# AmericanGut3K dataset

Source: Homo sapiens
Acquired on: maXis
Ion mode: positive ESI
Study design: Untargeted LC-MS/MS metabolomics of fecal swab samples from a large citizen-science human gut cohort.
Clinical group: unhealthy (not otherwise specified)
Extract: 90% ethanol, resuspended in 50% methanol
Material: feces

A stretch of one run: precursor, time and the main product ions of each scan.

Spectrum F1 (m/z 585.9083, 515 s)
95.0889 (6%)  99.0799 (9%)  117.0921 (15%)  133.0867 (9%)  183.1727 (12%)  227.2006 (100%)  228.2047 (23%)  310.0146 (6%)  333.1956 (6%)  363.9201 (7%)  367.2335 (9%)  405.3652 (10%)  583.4426 (8%)  585.9109 (34%)

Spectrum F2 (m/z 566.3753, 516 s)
133.0851 (11%)  227.2010 (100%)  228.1980 (4%)  255.2363 (8%)  281.2872 (8%)  282.2881 (9%)  283.2816 (4%)  300.3219 (5%)  309.3232 (4%)  310.3111 (10%)  399.1729 (5%)  399.3275 (4%)  484.8472 (4%)  566.3763 (51%)

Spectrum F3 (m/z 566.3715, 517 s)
89.0587 (25%)  171.1335 (6%)  227.2003 (96%)  228.2031 (21%)  233.1794 (10%)  255.2259 (11%)  282.2736 (12%)  283.2675 (17%)  309.2800 (8%)  309.3261 (8%)  310.3129 (25%)  563.3793 (10%)  564.4057 (7%)  566.3676 (100%)

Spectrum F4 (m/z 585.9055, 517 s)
86.0572 (16%)  87.0432 (14%)  117.0897 (15%)  175.1346 (12%)  199.1674 (17%)  227.2021 (100%)  228.2013 (25%)  254.1367 (9%)  255.1849 (9%)  255.2313 (22%)  283.2600 (15%)  430.2598 (9%)  558.0105 (15%)  585.9091 (35%)

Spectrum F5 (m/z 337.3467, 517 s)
79.0536 (10%)  81.0703 (8%)  83.0854 (13%)  93.0688 (8%)  100.0779 (11%)  121.1056 (13%)  123.1173 (15%)  137.1353 (20%)  193.0947 (9%)  294.9718 (11%)  297.3419 (13%)  308.1333 (9%)  321.3142 (9%)  337.3487 (100%)

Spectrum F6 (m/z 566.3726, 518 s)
89.0584 (5%)  227.1275 (7%)  227.1676 (11%)  227.1994 (78%)  228.2026 (23%)  272.2419 (6%)  310.3158 (19%)  311.3095 (6%)  327.3334 (10%)  329.3355 (7%)  563.3174 (5%)  563.8941 (14%)  564.4022 (13%)  566.3701 (100%)

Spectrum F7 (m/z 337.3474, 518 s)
83.0847 (9%)  95.0850 (7%)  100.0735 (8%)  109.1009 (6%)  111.1177 (6%)  143.1010 (7%)  213.2050 (6%)  249.2545 (6%)  267.2586 (7%)  298.3145 (9%)  315.3109 (7%)  333.2880 (8%)  335.3029 (7%)  337.3497 (100%)

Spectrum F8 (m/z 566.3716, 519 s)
117.0534 (8%)  199.1661 (7%)  227.2021 (48%)  228.2031 (10%)  282.2749 (6%)  283.2864 (6%)  299.3047 (8%)  309.3330 (8%)  310.3105 (7%)  327.3363 (6%)  331.2792 (5%)  359.2438 (6%)  563.8928 (10%)  566.3745 (100%)

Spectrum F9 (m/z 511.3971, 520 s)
101.0576 (4%)  146.9937 (5%)  177.1109 (5%)  227.2011 (6%)  254.2467 (5%)  256.2592 (7%)  257.2613 (7%)  283.2659 (6%)  381.3375 (4%)  466.4180 (5%)  508.5433 (51%)  509.3777 (4%)  509.5428 (6%)  511.4021 (100%)

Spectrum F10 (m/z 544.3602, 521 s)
101.0942 (6%)  117.0926 (6%)  177.1147 (6%)  187.0731 (6%)  199.1281 (8%)  215.1483 (10%)  227.1960 (35%)  228.2062 (21%)  283.2633 (13%)  359.2748 (7%)  513.2460 (7%)  539.9210 (6%)  542.3993 (8%)  544.3606 (100%)

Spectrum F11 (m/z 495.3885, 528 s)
95.0818 (4%)  98.9838 (100%)  99.1177 (5%)  117.0779 (4%)  133.1225 (5%)  227.1516 (5%)  267.1691 (8%)  268.1797 (6%)  405.2672 (5%)  435.3665 (17%)  436.3682 (8%)  493.2242 (8%)  493.4184 (8%)  493.5289 (5%)

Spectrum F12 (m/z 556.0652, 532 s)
81.0300 (20%)  115.0743 (23%)  117.0901 (100%)  124.0869 (28%)  175.1331 (54%)  186.1233 (33%)  215.1431 (29%)  280.2675 (15%)  291.2194 (17%)  298.2701 (17%)  331.7336 (13%)  465.2883 (12%)  530.3560 (13%)  554.4203 (19%)

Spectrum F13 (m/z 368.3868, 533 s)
84.0910 (10%)  115.0570 (7%)  125.0966 (13%)  144.1384 (17%)  153.1241 (10%)  193.1271 (9%)  200.9842 (6%)  212.2044 (6%)  282.2873 (6%)  299.0566 (10%)  322.9020 (5%)  366.3874 (12%)  368.3848 (100%)

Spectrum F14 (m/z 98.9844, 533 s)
80.9738 (18%)  98.9824 (100%)

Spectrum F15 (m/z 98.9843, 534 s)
98.9840 (100%)  99.0536 (7%)  99.0926 (3%)

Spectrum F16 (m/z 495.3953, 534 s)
98.9838 (100%)  100.9777 (4%)  267.1701 (16%)  285.1816 (8%)  333.2598 (4%)  435.2329 (5%)  435.2888 (4%)  435.3559 (17%)  435.4365 (5%)  436.3521 (5%)  457.3394 (17%)  492.3822 (4%)  492.5226 (5%)  493.5411 (8%)

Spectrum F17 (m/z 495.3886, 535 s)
87.0421 (5%)  98.9834 (100%)  116.9922 (8%)  151.0933 (5%)  223.0986 (5%)  235.1676 (4%)  255.2295 (5%)  267.1676 (22%)  283.1770 (5%)  344.2883 (5%)  435.3607 (19%)  436.3643 (13%)  457.3508 (21%)  477.8157 (5%)

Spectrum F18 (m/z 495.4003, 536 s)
85.1001 (5%)  98.9844 (100%)  116.9960 (15%)  158.9655 (6%)  179.0982 (8%)  191.0927 (6%)  203.1269 (9%)  227.0928 (7%)  253.0435 (6%)  267.1704 (20%)  435.3576 (22%)  436.3567 (8%)  457.3513 (12%)  493.5505 (8%)

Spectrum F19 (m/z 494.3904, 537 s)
98.9835 (100%)  111.1221 (6%)  112.0480 (4%)  116.9966 (4%)  133.0889 (4%)  187.0330 (4%)  267.1689 (11%)  268.3163 (4%)  285.1889 (4%)  309.8100 (4%)  389.1746 (3%)  435.2682 (4%)  435.3573 (16%)  466.3716 (3%)

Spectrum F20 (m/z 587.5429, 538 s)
85.1006 (13%)  87.0448 (10%)  103.0739 (8%)  117.0902 (13%)  137.1047 (7%)  175.1302 (11%)  199.1292 (10%)  207.1236 (9%)  284.8212 (6%)  319.0543 (10%)  334.9424 (7%)  531.2458 (7%)  585.8484 (8%)  587.5480 (100%)

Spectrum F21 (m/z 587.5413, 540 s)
86.0541 (6%)  115.1145 (9%)  147.0830 (8%)  176.1447 (6%)  207.9809 (8%)  209.1891 (7%)  256.2243 (8%)  302.2023 (8%)  531.2488 (12%)  558.0223 (10%)  558.9993 (9%)  561.3702 (6%)  585.4730 (7%)  587.5499 (100%)

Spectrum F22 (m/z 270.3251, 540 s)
100.9874 (86%)  113.1350 (100%)  182.1122 (57%)  193.1568 (57%)  210.2310 (54%)  212.1691 (69%)  226.2477 (49%)  238.0873 (57%)  268.2580 (74%)

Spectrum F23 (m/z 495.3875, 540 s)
80.9734 (4%)  98.9843 (100%)  116.9942 (15%)  133.0887 (6%)  199.1157 (6%)  266.0983 (7%)  267.1689 (22%)  328.0951 (5%)  435.3576 (32%)  436.3614 (8%)  437.2110 (5%)  457.3456 (7%)  493.2135 (6%)  493.5438 (5%)

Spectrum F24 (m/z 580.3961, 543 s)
81.0306 (32%)  99.0821 (12%)  117.0923 (30%)  133.0867 (17%)  195.1544 (14%)  227.2008 (24%)  233.1771 (14%)  255.2309 (42%)  256.2355 (11%)  282.2775 (30%)  283.2679 (17%)  427.2943 (13%)  577.9013 (16%)  580.3917 (100%)

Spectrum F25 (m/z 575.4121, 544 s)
81.0315 (22%)  99.0788 (25%)  117.0909 (100%)  175.1334 (28%)  185.1168 (21%)  186.1255 (20%)  204.1553 (16%)  227.1995 (14%)  233.1759 (45%)  282.2737 (14%)  341.3168 (17%)  572.4081 (20%)  573.3669 (36%)  575.4163 (60%)

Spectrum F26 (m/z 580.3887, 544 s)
117.0913 (11%)  119.0899 (9%)  215.1485 (9%)  216.1714 (13%)  227.2002 (12%)  247.8243 (10%)  255.2307 (17%)  262.1946 (8%)  282.2791 (13%)  296.2612 (9%)  299.0070 (9%)  315.2167 (9%)  380.2549 (11%)  580.3841 (100%)

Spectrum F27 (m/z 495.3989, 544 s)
87.0424 (6%)  98.9835 (100%)  99.9912 (8%)  109.0993 (5%)  116.9928 (19%)  255.2332 (6%)  267.1689 (31%)  268.1741 (8%)  378.3225 (6%)  435.3630 (35%)  436.3627 (5%)  457.3448 (6%)  492.5256 (6%)  493.5492 (7%)

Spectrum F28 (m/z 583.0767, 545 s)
99.0812 (14%)  101.0612 (12%)  117.0872 (21%)  186.1206 (20%)  215.1462 (22%)  229.2361 (10%)  282.2777 (13%)  310.3073 (28%)  515.1786 (10%)  580.2662 (11%)  580.3897 (100%)  580.5251 (12%)  580.8895 (64%)  581.3891 (35%)

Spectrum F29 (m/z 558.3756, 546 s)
87.0454 (21%)  101.0960 (14%)  124.0864 (100%)  160.1091 (22%)  167.1085 (17%)  175.1372 (26%)  227.1955 (13%)  255.2328 (29%)  265.1799 (15%)  380.7516 (14%)  556.3736 (15%)  556.4118 (13%)  556.5256 (14%)  558.3785 (58%)

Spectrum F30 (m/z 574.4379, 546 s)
81.0309 (15%)  117.0910 (100%)  155.1390 (10%)  157.1020 (15%)  175.1331 (31%)  186.1253 (25%)  215.1472 (38%)  227.2104 (13%)  233.1787 (12%)  255.1553 (14%)  273.1850 (15%)  291.2178 (22%)  429.2641 (12%)  572.4232 (10%)
